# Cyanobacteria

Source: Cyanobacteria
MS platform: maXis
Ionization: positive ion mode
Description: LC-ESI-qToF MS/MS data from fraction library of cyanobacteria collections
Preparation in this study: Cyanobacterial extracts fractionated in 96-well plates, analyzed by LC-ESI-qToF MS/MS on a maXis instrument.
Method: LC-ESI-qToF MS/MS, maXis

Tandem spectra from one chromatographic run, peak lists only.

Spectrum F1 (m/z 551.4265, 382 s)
# m/z, RelativeIntensity
465.249, 100.0
171.065, 79.1
170.092, 64.8
116.964, 60.4
332.889, 60.4
532.236, 53.9
287.148, 52.8
322.114, 52.8
498.502, 52.8
156.077, 51.7
209.118, 51.7
298.945, 51.7
466.246, 51.7
519.522, 50.6
127.035, 49.4
147.079, 49.4
415.723, 49.4
522.297, 49.4

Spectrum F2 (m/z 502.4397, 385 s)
# m/z, RelativeIntensity
485.348, 100.0
359.203, 94.3
486.352, 68.7
335.263, 40.7
291.227, 39.3
360.203, 34.6
488.370, 31.8
221.145, 30.8
336.272, 29.9
133.085, 28.0
484.429, 27.0
487.348, 27.0
378.073, 23.7
470.255, 22.8
432.868, 22.3
288.911, 21.8
428.062, 21.8
456.220, 21.8

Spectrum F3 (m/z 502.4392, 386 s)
# m/z, RelativeIntensity
485.345, 100.0
359.209, 42.2
486.360, 18.1
133.086, 15.9
177.113, 14.2
201.160, 13.4
487.350, 13.4
209.112, 13.1
247.204, 13.1
121.108, 12.9
415.021, 12.3
354.250, 11.8
171.069, 11.5
363.953, 11.0
366.265, 10.7
166.090, 10.4
235.132, 10.4
121.060, 10.1

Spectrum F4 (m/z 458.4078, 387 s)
# m/z, RelativeIntensity
315.181, 100.0
441.321, 67.0
442.325, 24.3
316.182, 23.4
165.093, 19.2
166.095, 11.5
291.228, 9.7
247.205, 9.4
121.065, 8.7
215.018, 8.4
419.192, 8.4
253.144, 7.6
147.081, 7.2
160.120, 7.0
273.216, 6.6
302.932, 6.5
443.340, 6.5
133.088, 6.3

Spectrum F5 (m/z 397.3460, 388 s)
# m/z, RelativeIntensity
271.155, 100.0
135.081, 22.4
263.126, 19.1
272.156, 16.8
207.103, 14.7
329.239, 13.2
165.097, 13.1
133.087, 12.9
121.962, 10.0
208.105, 10.0
286.922, 9.6
119.090, 9.3
177.140, 9.3
129.057, 8.7
107.086, 8.5
166.090, 8.5
123.072, 8.3
301.189, 8.3

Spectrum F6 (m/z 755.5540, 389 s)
# m/z, RelativeIntensity
728.927, 100.0
313.183, 96.1
591.340, 90.2
301.137, 86.3
752.516, 86.3
548.840, 82.3
695.009, 80.4
549.288, 78.4
487.003, 76.4
490.810, 76.4
578.088, 76.4
419.178, 74.5
567.221, 74.5
422.792, 72.5
530.268, 72.5
303.254, 70.6
350.880, 70.6
680.805, 70.6

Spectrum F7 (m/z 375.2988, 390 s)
# m/z, RelativeIntensity
373.159, 100.0
327.176, 65.2
149.026, 60.7
310.884, 57.3
321.186, 56.2
302.375, 52.8
372.676, 51.7
305.142, 49.4
198.070, 48.3
232.152, 48.3
373.272, 48.3
249.926, 47.2
373.237, 46.1
353.861, 45.0
370.168, 40.5
372.254, 40.5
179.068, 39.3
323.000, 39.3

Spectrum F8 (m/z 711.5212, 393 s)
# m/z, RelativeIntensity
629.174, 100.0
640.385, 78.3
375.386, 72.5
226.954, 71.0
417.155, 66.7
217.121, 63.8
622.866, 63.8
396.261, 62.3
439.218, 62.3
462.841, 62.3
547.345, 62.3
668.768, 62.3
708.404, 60.9
441.298, 59.4
227.962, 58.0
243.937, 58.0
435.149, 58.0
527.198, 55.1

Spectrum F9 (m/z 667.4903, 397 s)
# m/z, RelativeIntensity
609.784, 100.0
194.946, 96.8
251.192, 96.8
272.332, 93.5
271.321, 85.4
216.928, 83.8
209.060, 82.2
270.317, 80.6
197.077, 79.0
583.844, 79.0
397.200, 74.2
465.349, 74.2
464.877, 70.9
667.493, 70.9
424.874, 69.3
664.441, 69.3
383.807, 67.7
326.903, 64.5

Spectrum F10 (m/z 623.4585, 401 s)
# m/z, RelativeIntensity
226.946, 100.0
619.413, 83.9
135.002, 82.8
295.059, 72.4
203.095, 65.5
295.192, 63.2
423.038, 56.3
291.263, 55.2
430.900, 52.9
362.925, 51.7
418.872, 49.4
310.989, 48.3
350.910, 48.3
390.911, 47.1
279.119, 43.7
151.073, 42.5
169.081, 42.5
354.079, 42.5

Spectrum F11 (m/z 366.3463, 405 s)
# m/z, RelativeIntensity
324.963, 100.0
227.950, 75.0
354.216, 75.0
254.140, 68.3
232.953, 66.7
334.670, 65.0
167.143, 61.7

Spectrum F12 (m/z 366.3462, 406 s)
# m/z, RelativeIntensity
232.109, 100.0
241.080, 94.5
288.343, 89.0
317.891, 89.0
320.843, 89.0
286.301, 83.6
234.900, 76.3
149.057, 69.1
160.967, 69.1
324.314, 65.4
349.264, 65.4
228.963, 63.6
340.200, 63.6

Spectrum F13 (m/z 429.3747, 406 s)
# m/z, RelativeIntensity
226.950, 100.0
405.224, 66.0
287.000, 40.3
150.052, 36.1
369.043, 32.6
222.969, 30.5
427.391, 29.2
320.925, 28.5
217.133, 27.8
364.146, 27.8
203.067, 27.1
155.059, 26.4
293.134, 26.4
260.155, 25.7
415.245, 25.0
427.214, 25.0
366.295, 22.2
427.066, 21.5

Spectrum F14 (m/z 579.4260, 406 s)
# m/z, RelativeIntensity
195.065, 100.0
180.100, 95.0
365.446, 88.3
459.285, 83.3
566.083, 83.3
173.136, 81.7
388.138, 81.7
234.096, 76.7
213.067, 75.0
226.953, 73.3
228.097, 73.3
283.253, 73.3
194.077, 71.7
324.880, 71.7
158.017, 68.3
559.398, 68.3
553.868, 66.7
144.929, 61.7

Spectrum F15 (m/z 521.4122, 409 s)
# m/z, RelativeIntensity
176.045, 100.0
220.947, 96.4
298.020, 89.3
326.896, 89.3
498.488, 89.3
259.113, 83.9
366.305, 80.3
382.194, 80.3
434.982, 80.3
506.343, 80.3
342.841, 78.6
392.282, 78.6
354.820, 76.8
465.276, 75.0
169.083, 67.9
145.111, 66.1
356.212, 66.1
519.297, 66.1

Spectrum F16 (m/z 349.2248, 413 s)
# m/z, RelativeIntensity
347.121, 100.0
326.148, 91.4
347.245, 91.4
90.929, 84.5
316.864, 77.6
288.303, 70.7
300.913, 67.2
149.021, 65.5
308.087, 65.5
272.171, 62.1

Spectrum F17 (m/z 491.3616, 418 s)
# m/z, RelativeIntensity
356.913, 100.0
489.316, 98.6
169.143, 88.9
488.309, 82.0
198.900, 76.4
421.680, 68.0
184.066, 65.3
262.211, 65.3
450.035, 63.9
459.806, 63.9
268.966, 58.3
196.899, 56.9
407.089, 56.9
284.994, 54.2
397.839, 54.2
407.820, 54.2
191.089, 52.8
241.108, 51.4

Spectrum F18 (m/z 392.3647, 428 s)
# m/z, RelativeIntensity
222.785, 100.0
149.025, 96.3
327.097, 88.9
226.915, 87.0
390.262, 85.2
343.929, 83.3
390.314, 83.3
287.287, 81.5
120.999, 75.9
326.349, 74.0
349.190, 68.5
354.944, 68.5
385.184, 68.5
389.960, 64.8
389.261, 55.6

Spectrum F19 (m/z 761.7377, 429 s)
# m/z, RelativeIntensity
392.313, 100.0
393.319, 39.4
288.932, 10.4
187.116, 9.8
394.317, 8.4
310.923, 7.8
133.982, 7.0
531.772, 7.0
714.827, 7.0
396.324, 6.5
708.801, 6.0
395.873, 5.7
680.288, 5.7
583.901, 5.6
718.141, 5.6
294.950, 5.4
745.482, 5.4
402.153, 5.3

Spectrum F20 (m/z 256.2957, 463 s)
# m/z, RelativeIntensity
98.114, 100.0
102.092, 96.9
167.924, 75.0
54.963, 73.4
129.051, 73.4
197.111, 67.2
238.182, 67.2
131.968, 65.6
165.092, 64.1
213.013, 64.1
214.919, 61.0
216.946, 61.0
230.273, 61.0
231.931, 61.0
254.240, 61.0

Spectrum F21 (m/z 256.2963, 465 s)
# m/z, RelativeIntensity
102.090, 100.0
229.130, 95.5
112.085, 93.3
114.053, 88.8
133.907, 86.6
212.235, 86.6
120.988, 84.4
153.162, 84.4

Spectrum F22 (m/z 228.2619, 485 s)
# m/z, RelativeIntensity
163.941, 100.0
186.957, 70.6
217.109, 56.8
145.956, 52.0
105.036, 50.0
97.101, 49.0
195.132, 49.0
210.233, 46.1
128.952, 44.1
153.090, 44.1
158.962, 44.1
156.971, 43.1
90.975, 42.1
183.101, 42.1
177.063, 40.2
195.216, 40.2
111.042, 37.2
188.911, 37.2

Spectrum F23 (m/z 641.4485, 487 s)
# m/z, RelativeIntensity
639.409, 100.0
638.920, 25.9
459.269, 23.6
331.217, 23.2
638.376, 22.7
352.866, 21.8
441.883, 21.8
584.003, 21.4
267.207, 20.5
360.915, 20.5
597.857, 20.5
226.951, 20.0
287.138, 20.0
452.907, 20.0
554.051, 20.0
243.136, 19.5
272.095, 19.5
572.265, 19.5

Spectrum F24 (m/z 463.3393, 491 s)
# m/z, RelativeIntensity
123.121, 100.0
244.131, 84.6
448.943, 75.4
461.797, 73.9
271.984, 66.1
380.846, 66.1
271.079, 64.6
311.931, 64.6
461.274, 64.6
158.967, 61.5
247.237, 61.5
351.194, 58.5
211.100, 56.9

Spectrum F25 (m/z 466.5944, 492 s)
# m/z, RelativeIntensity
463.277, 100.0
464.283, 67.4
353.858, 59.8
235.206, 54.4
337.395, 53.3
242.294, 50.0
273.259, 47.8
288.922, 47.8
394.856, 46.7
297.107, 45.7
214.263, 43.5
327.926, 41.3
407.282, 41.3
291.814, 40.2
381.324, 40.2
464.363, 40.2
196.921, 39.1
199.094, 39.1

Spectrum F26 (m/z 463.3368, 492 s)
# m/z, RelativeIntensity
157.103, 100.0
271.141, 86.3
149.021, 84.5
317.857, 81.0
461.391, 81.0
364.816, 77.6
456.306, 77.6
329.250, 72.4
306.880, 65.5
346.896, 60.3

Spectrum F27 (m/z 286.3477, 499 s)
# m/z, RelativeIntensity
284.291, 100.0
136.119, 50.5
268.304, 45.7
144.101, 43.8
242.107, 42.9
175.104, 41.9
200.070, 41.9
141.955, 38.1
202.889, 38.1
216.207, 36.2
188.023, 34.3
284.334, 29.5
284.205, 28.6

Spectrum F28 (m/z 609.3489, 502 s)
# m/z, RelativeIntensity
559.235, 100.0
531.240, 55.7
476.221, 53.0
550.260, 51.4
486.208, 40.0
226.946, 38.4
516.248, 37.9
560.228, 34.6
386.924, 28.6
521.257, 28.6
505.258, 27.0
506.250, 26.5
466.251, 26.0
423.268, 25.4
560.266, 25.4
422.245, 24.9
549.238, 24.9
551.251, 24.3

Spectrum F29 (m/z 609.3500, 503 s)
# m/z, RelativeIntensity
550.254, 100.0
521.249, 75.0
532.241, 69.2
476.212, 68.0
531.237, 67.3
504.258, 53.8
486.204, 52.6
577.248, 52.6
515.242, 49.4
494.277, 47.4
549.255, 46.8
559.228, 45.5
478.239, 44.9
477.228, 43.6
592.257, 43.6
487.214, 42.9
485.222, 41.0
578.239, 41.0

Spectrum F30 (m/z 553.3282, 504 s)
# m/z, RelativeIntensity
551.355, 100.0
533.288, 27.7
107.967, 25.2
219.208, 25.2
550.809, 24.7
173.082, 24.2
497.250, 23.8
247.040, 22.8
156.072, 22.3
294.717, 22.3
164.075, 21.8
419.192, 20.8
226.957, 18.8
496.908, 18.8
551.433, 18.8
188.062, 18.3
287.145, 18.3
158.964, 17.8

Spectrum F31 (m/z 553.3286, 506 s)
# m/z, RelativeIntensity
551.357, 100.0
250.190, 39.1
288.928, 33.1
425.916, 30.5
534.354, 30.5
315.151, 29.1
359.219, 29.1
519.499, 29.1
226.957, 28.5
227.044, 27.8
420.195, 27.8
482.259, 27.8
371.233, 26.5
467.167, 26.5
229.093, 25.8
389.720, 25.2
550.590, 25.2
175.124, 24.5

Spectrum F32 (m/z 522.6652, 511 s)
# m/z, RelativeIntensity
520.572, 100.0
163.910, 55.3
384.946, 55.3
305.202, 54.1
443.269, 51.7
389.850, 49.4
441.335, 48.2
333.135, 47.0
506.389, 45.9
156.137, 43.5
475.344, 43.5
235.908, 41.2
455.311, 41.2
492.209, 41.2
507.504, 41.2

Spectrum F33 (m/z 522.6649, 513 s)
# m/z, RelativeIntensity
270.319, 100.0
251.233, 45.3
125.089, 40.6
507.480, 39.8
503.304, 39.1
405.918, 38.3
520.371, 38.3
441.293, 37.5
271.321, 36.7
499.222, 36.7
499.970, 35.9
519.323, 34.4
376.061, 32.8
388.025, 32.0
444.237, 32.0
519.028, 32.0
477.956, 31.2
198.101, 29.7

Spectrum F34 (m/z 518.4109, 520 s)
# m/z, RelativeIntensity
515.384, 100.0
516.391, 95.5
232.126, 80.3
507.358, 68.2
515.332, 68.2
199.118, 66.7
485.444, 65.2
515.143, 65.2
320.108, 63.7
507.851, 63.7
444.184, 62.1
516.462, 62.1
350.998, 60.6
516.295, 59.1
199.166, 57.6
243.936, 57.6
279.157, 57.6
292.922, 57.6

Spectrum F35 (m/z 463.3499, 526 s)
# m/z, RelativeIntensity
460.793, 100.0
156.076, 73.5
373.211, 64.7
461.364, 63.3
165.167, 61.8
330.259, 60.3
185.924, 57.4
242.285, 57.4
397.241, 55.9
340.206, 54.4
256.903, 52.9
352.979, 51.5
373.269, 51.5

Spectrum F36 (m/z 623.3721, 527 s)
# m/z, RelativeIntensity
531.242, 100.0
623.374, 78.0
550.256, 70.8
551.263, 69.9
477.227, 58.4
560.237, 58.4
476.216, 53.6
515.246, 53.1
226.951, 50.2
605.274, 47.4
503.243, 46.9
460.224, 32.5
606.274, 32.5
478.229, 31.1
552.271, 31.1
533.256, 30.1
549.249, 30.1
501.224, 29.7

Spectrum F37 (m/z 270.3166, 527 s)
# m/z, RelativeIntensity
270.318, 100.0
193.118, 80.6
237.106, 71.6
268.152, 67.2
237.183, 65.7
268.227, 65.7
256.160, 59.7
134.999, 58.2
157.057, 53.7
159.963, 53.7
249.965, 52.2

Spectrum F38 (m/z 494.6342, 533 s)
# m/z, RelativeIntensity
270.314, 100.0
226.947, 55.2
288.920, 55.2
451.262, 47.2
492.301, 44.8
291.231, 37.6
108.059, 36.8
228.228, 36.8
242.245, 36.8
492.240, 35.2
182.110, 34.4
123.124, 33.6
220.932, 33.6
415.395, 32.8
407.701, 31.2
158.960, 30.4
268.305, 29.6
489.436, 29.6

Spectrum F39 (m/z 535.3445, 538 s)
# m/z, RelativeIntensity
506.229, 100.0
435.254, 98.4
507.275, 76.2
433.198, 73.8
508.272, 61.5
436.258, 57.4
434.249, 54.1
533.362, 48.4
462.231, 44.3
419.198, 43.4
468.199, 43.4
509.303, 38.5
516.455, 38.5
294.940, 37.7
275.137, 36.9
327.933, 36.9
517.248, 36.9
246.853, 36.1

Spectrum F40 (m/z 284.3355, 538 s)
# m/z, RelativeIntensity
183.069, 100.0
130.123, 92.6
205.189, 88.9
190.063, 87.0
238.004, 81.5
267.259, 79.6
103.096, 74.1
277.005, 74.1
100.074, 72.2
141.953, 70.4
180.173, 70.4
206.989, 70.4
176.090, 66.7
282.206, 66.7
151.113, 64.8

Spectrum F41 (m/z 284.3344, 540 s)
# m/z, RelativeIntensity
267.204, 100.0
244.265, 92.0
102.089, 90.0
243.144, 90.0
282.096, 88.0
260.079, 80.0
282.203, 80.0
158.151, 74.0
244.069, 72.0

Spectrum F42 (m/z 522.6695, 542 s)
# m/z, RelativeIntensity
456.714, 100.0
268.266, 94.9
507.756, 88.3
503.344, 86.7
321.868, 85.0
519.205, 85.0
252.893, 83.3
275.901, 80.0
173.080, 78.3
485.311, 78.3
519.287, 78.3
169.064, 76.6
369.962, 75.0
441.967, 75.0
388.855, 73.3
454.196, 73.3
184.890, 71.6
485.403, 71.6

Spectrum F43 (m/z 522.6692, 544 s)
# m/z, RelativeIntensity
249.908, 100.0
395.343, 98.0
486.280, 98.0
434.407, 96.1
456.863, 88.2
181.160, 86.3
271.316, 86.3
375.151, 86.3
520.580, 86.3
519.310, 82.3
520.821, 82.3
285.984, 80.4
520.358, 80.4
168.072, 78.4
303.942, 76.5
522.672, 76.5
253.112, 72.5
485.771, 72.5

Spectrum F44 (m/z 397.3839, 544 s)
# m/z, RelativeIntensity
239.087, 100.0
395.207, 86.7
327.228, 82.3
259.948, 80.0
283.144, 77.8

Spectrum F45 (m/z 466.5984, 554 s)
# m/z, RelativeIntensity
464.780, 100.0
464.313, 81.6
438.277, 67.8
254.148, 63.2
450.081, 59.8
227.186, 58.6
248.213, 57.5
99.091, 56.3
136.074, 55.2
129.992, 54.0
158.968, 54.0
332.179, 54.0
283.191, 52.9
133.085, 50.6
214.259, 50.6
265.966, 50.6
464.269, 49.4
270.310, 47.1

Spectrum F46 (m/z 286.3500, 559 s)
# m/z, RelativeIntensity
284.295, 100.0
220.936, 73.3
158.966, 71.9
226.950, 64.8
243.902, 64.8
147.075, 62.0
201.091, 62.0
268.292, 62.0
284.327, 62.0
214.060, 56.4
201.026, 50.7

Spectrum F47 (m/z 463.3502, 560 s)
# m/z, RelativeIntensity
164.161, 100.0
373.211, 100.0
325.075, 98.0
349.782, 98.0
214.244, 92.1
149.022, 88.2
385.245, 86.3
242.280, 84.3
326.882, 80.4
115.977, 76.5
157.963, 76.5
447.149, 76.5
239.090, 74.5
398.837, 72.6
461.071, 72.6
247.846, 68.6
270.323, 68.6
226.946, 64.7

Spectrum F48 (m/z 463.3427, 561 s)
# m/z, RelativeIntensity
242.291, 100.0
423.202, 95.1
389.273, 86.9
300.062, 85.2
393.210, 80.3
346.789, 78.7
452.247, 77.0
363.195, 75.4
243.069, 73.8
276.840, 70.5
376.258, 70.5
155.070, 68.8
151.148, 65.6
195.047, 65.6
226.952, 65.6
330.935, 63.9
395.220, 62.3
461.413, 55.7

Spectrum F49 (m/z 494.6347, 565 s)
# m/z, RelativeIntensity
226.949, 100.0
463.783, 42.0
242.255, 31.5
158.965, 30.9
270.311, 29.6
181.943, 27.8
257.113, 27.8
455.124, 26.5
492.239, 26.5
298.282, 25.9
268.292, 25.3
327.199, 25.3
463.274, 25.3
457.292, 24.7
464.504, 24.7
469.911, 24.1
493.106, 24.1
189.164, 22.8

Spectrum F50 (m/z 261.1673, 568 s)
# m/z, RelativeIntensity
259.113, 100.0
259.279, 77.4
134.034, 42.0
204.085, 40.4
259.077, 34.5
259.163, 32.8

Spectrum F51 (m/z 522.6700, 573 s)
# m/z, RelativeIntensity
490.824, 100.0
409.217, 73.3
270.317, 68.9
232.129, 63.3
520.535, 61.1
149.063, 57.8
519.006, 57.8
520.221, 57.8
271.319, 52.2
219.062, 51.1
393.229, 50.0
396.262, 50.0
283.251, 48.9
301.222, 48.9
485.283, 48.9
226.961, 47.8
424.481, 47.8
494.530, 47.8

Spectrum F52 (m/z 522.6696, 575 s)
# m/z, RelativeIntensity
270.318, 100.0
504.331, 59.5
485.810, 52.3
210.113, 47.7
321.861, 45.9
121.103, 45.1
320.874, 41.4
442.298, 40.5
238.899, 39.6
181.943, 38.7
262.902, 38.7
388.853, 37.8
288.919, 37.0
451.464, 37.0
240.260, 36.0
503.576, 36.0
520.279, 36.0
474.777, 34.2

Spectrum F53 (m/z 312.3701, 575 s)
# m/z, RelativeIntensity
175.023, 100.0
269.865, 83.1
131.067, 81.3
250.941, 81.3
171.005, 74.6
310.312, 74.6
139.059, 72.9
282.853, 66.1
310.128, 66.1

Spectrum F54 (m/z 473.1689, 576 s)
# m/z, RelativeIntensity
471.105, 100.0
172.116, 25.9
116.053, 22.4
286.034, 16.7
470.290, 12.1
397.189, 10.1
353.005, 9.1
129.056, 8.7
129.151, 8.2
363.996, 8.1
424.337, 7.9
200.952, 7.7
288.039, 7.4
270.976, 7.1
173.118, 7.0
452.476, 7.0
227.075, 6.8
305.147, 6.8

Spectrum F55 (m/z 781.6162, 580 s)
# m/z, RelativeIntensity
679.392, 100.0
226.952, 89.7
680.410, 74.2
763.492, 70.3
567.317, 67.7
541.296, 65.2
469.277, 59.3
427.229, 51.0
694.411, 38.1
693.419, 36.8
241.070, 34.8
373.115, 34.8
378.931, 34.8
367.910, 34.2
778.567, 34.2
302.096, 32.9
764.488, 32.9
207.907, 32.3

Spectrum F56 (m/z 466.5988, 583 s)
# m/z, RelativeIntensity
463.283, 100.0
463.793, 61.5
242.285, 59.6
408.264, 57.7
435.225, 51.9
201.094, 50.0
399.241, 49.1
265.964, 47.1
158.971, 45.2
214.262, 42.3
215.177, 41.3
353.200, 41.3
379.919, 41.3
400.951, 40.4
241.274, 39.4
421.146, 39.4
349.887, 38.5
399.199, 35.6

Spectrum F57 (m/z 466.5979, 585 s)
# m/z, RelativeIntensity
463.279, 100.0
242.282, 90.6
463.776, 61.9
265.963, 60.4
399.253, 51.8
464.280, 48.2
464.311, 46.8
208.079, 44.6
309.088, 42.5
161.161, 41.7
338.114, 38.1
361.072, 36.7
334.169, 35.3
140.125, 32.4
158.963, 32.4
430.257, 31.7
257.152, 30.9
214.116, 29.5

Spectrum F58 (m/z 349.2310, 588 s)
# m/z, RelativeIntensity
349.183, 100.0
348.961, 8.3
349.269, 8.1
348.899, 7.7
348.783, 7.1
348.169, 6.7

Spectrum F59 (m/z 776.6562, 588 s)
# m/z, RelativeIntensity
567.312, 100.0
311.254, 31.2
357.152, 31.2
495.290, 25.7
763.497, 20.4
315.108, 16.1
429.172, 15.4
455.193, 14.5
309.246, 14.2
568.309, 13.3
773.513, 13.1
581.321, 12.6
563.458, 12.2
199.065, 12.1
469.278, 12.1
546.442, 11.7
313.081, 11.5
511.250, 11.3

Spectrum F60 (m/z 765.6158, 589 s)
# m/z, RelativeIntensity
763.503, 100.0
226.949, 70.2
496.301, 62.9
495.292, 43.7
559.853, 43.0
511.289, 39.7
164.151, 38.4
325.331, 36.4
185.046, 35.8
430.914, 35.8
763.448, 33.8
277.216, 31.1
118.076, 30.5
496.711, 29.8
313.273, 29.1
362.933, 29.1
465.287, 29.1
379.257, 27.8

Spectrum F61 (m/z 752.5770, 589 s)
# m/z, RelativeIntensity
625.360, 100.0
563.352, 88.8
538.340, 69.4
749.539, 67.3
217.154, 56.1
537.344, 56.1
683.480, 46.9
749.383, 46.9
151.148, 45.9
265.961, 45.9
748.556, 45.9
588.482, 44.9
709.359, 44.9
179.136, 43.9
465.212, 43.9
480.567, 43.9
616.768, 43.9
749.474, 42.9

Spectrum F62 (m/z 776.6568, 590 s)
# m/z, RelativeIntensity
567.311, 100.0
495.293, 36.4
345.154, 32.6
356.128, 23.7
311.259, 22.9
301.087, 21.3
581.317, 20.5
773.516, 19.9
568.320, 18.1
430.200, 16.4
496.296, 15.9
357.150, 15.6
486.220, 15.4
139.111, 15.1
201.032, 14.8
301.716, 14.3
511.250, 14.0
436.962, 13.7

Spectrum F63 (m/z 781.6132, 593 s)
# m/z, RelativeIntensity
567.314, 100.0
495.293, 45.3
568.321, 33.1
496.298, 20.9
315.106, 20.3
651.366, 15.1
609.355, 14.2
431.312, 14.1
226.954, 11.5
511.246, 11.1
357.155, 9.4
429.173, 9.3
527.279, 9.3
430.176, 8.9
583.320, 8.7
483.214, 8.1
525.255, 7.9
610.361, 7.3

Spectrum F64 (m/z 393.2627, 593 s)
# m/z, RelativeIntensity
149.020, 100.0
382.240, 79.7
270.102, 49.2
255.124, 41.4
135.117, 33.6
351.173, 33.6
293.178, 32.0
310.182, 32.0
158.963, 31.2
312.190, 30.5
389.240, 29.7
391.280, 29.7
275.271, 28.9
340.919, 28.9
391.130, 28.9
311.195, 28.1
353.980, 28.1
391.185, 25.8

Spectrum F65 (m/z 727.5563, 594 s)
# m/z, RelativeIntensity
311.253, 100.0
226.960, 79.7
558.870, 70.3
725.435, 66.2
336.134, 64.9
307.154, 62.2
149.139, 59.5
158.960, 59.5
430.907, 59.5
435.281, 59.5
481.410, 56.8
711.641, 56.8
285.033, 55.4
310.154, 55.4
221.088, 54.0
466.211, 54.0
565.466, 54.0
660.790, 54.0

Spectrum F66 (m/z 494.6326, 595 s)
# m/z, RelativeIntensity
492.533, 100.0
226.952, 95.2
353.082, 70.2
454.537, 66.6
389.189, 63.1
492.785, 58.3
263.084, 55.9
455.781, 54.7
243.288, 53.5
155.031, 51.2
311.318, 51.2
430.912, 50.0
424.889, 48.8
427.213, 47.6
479.452, 47.6
375.261, 46.4
482.048, 45.2
242.288, 44.0

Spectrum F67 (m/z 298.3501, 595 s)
# m/z, RelativeIntensity
129.095, 100.0
296.225, 89.8
265.222, 85.7
114.853, 79.6
284.177, 79.6
252.875, 77.5
184.884, 75.5
279.234, 73.5

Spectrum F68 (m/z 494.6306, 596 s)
# m/z, RelativeIntensity
226.954, 100.0
492.301, 63.6
158.965, 59.4
274.819, 42.0
437.267, 39.9
294.944, 37.1
451.800, 37.1
490.037, 37.1
228.051, 36.4
471.800, 34.3
197.063, 32.9
455.309, 32.9
433.318, 32.2
288.920, 31.5
492.546, 31.5
120.985, 30.8
243.238, 30.1
279.700, 30.1

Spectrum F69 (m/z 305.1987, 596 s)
# m/z, RelativeIntensity
303.139, 100.0
250.892, 64.9
236.997, 63.6
185.114, 59.7
303.108, 59.7
127.136, 54.5
232.135, 50.6
291.177, 49.3

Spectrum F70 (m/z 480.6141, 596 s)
# m/z, RelativeIntensity
374.186, 100.0
188.102, 98.3
351.151, 90.0
475.334, 88.3
415.279, 81.6
413.266, 80.0
478.336, 76.7
312.028, 73.3
441.299, 73.3
288.924, 70.0
478.807, 70.0
227.214, 68.3
181.091, 65.0
121.095, 63.3
397.326, 63.3
478.539, 63.3
437.342, 60.0

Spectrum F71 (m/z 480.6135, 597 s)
# m/z, RelativeIntensity
477.279, 100.0
166.095, 96.3
343.094, 92.6
178.987, 87.1
475.308, 81.5
242.277, 79.6
254.285, 79.6
392.052, 77.8
392.138, 75.9
477.313, 72.2
373.147, 68.5
442.237, 66.7
413.260, 53.7

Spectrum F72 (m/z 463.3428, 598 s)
# m/z, RelativeIntensity
461.275, 100.0
214.246, 81.6
263.197, 80.3
379.912, 71.1
259.946, 60.5
395.222, 59.2
455.823, 59.2
452.291, 55.2
235.141, 52.6
158.973, 50.0
171.060, 50.0
395.285, 50.0
452.151, 50.0
325.220, 48.7
226.950, 47.4
461.311, 46.0
417.116, 43.4

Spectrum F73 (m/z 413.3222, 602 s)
# m/z, RelativeIntensity
410.472, 100.0
411.477, 89.3
411.342, 56.9
411.215, 22.9
313.280, 17.7
397.234, 15.6
209.045, 15.3
345.243, 15.3
310.311, 13.5
198.975, 13.1
277.909, 13.1
356.387, 12.8
278.858, 12.5
297.881, 12.5
411.383, 12.5
411.140, 11.9
410.265, 11.6
365.894, 11.3

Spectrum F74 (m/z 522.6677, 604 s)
# m/z, RelativeIntensity
520.584, 100.0
336.890, 67.8
339.140, 67.8
318.903, 66.6
479.870, 64.3
215.932, 63.2
388.847, 63.2
479.678, 62.1
321.877, 60.9
215.061, 58.6
297.192, 56.3
320.857, 52.8
427.292, 52.8
510.434, 52.8
184.890, 49.4
254.870, 49.4
485.286, 49.4
335.671, 48.3
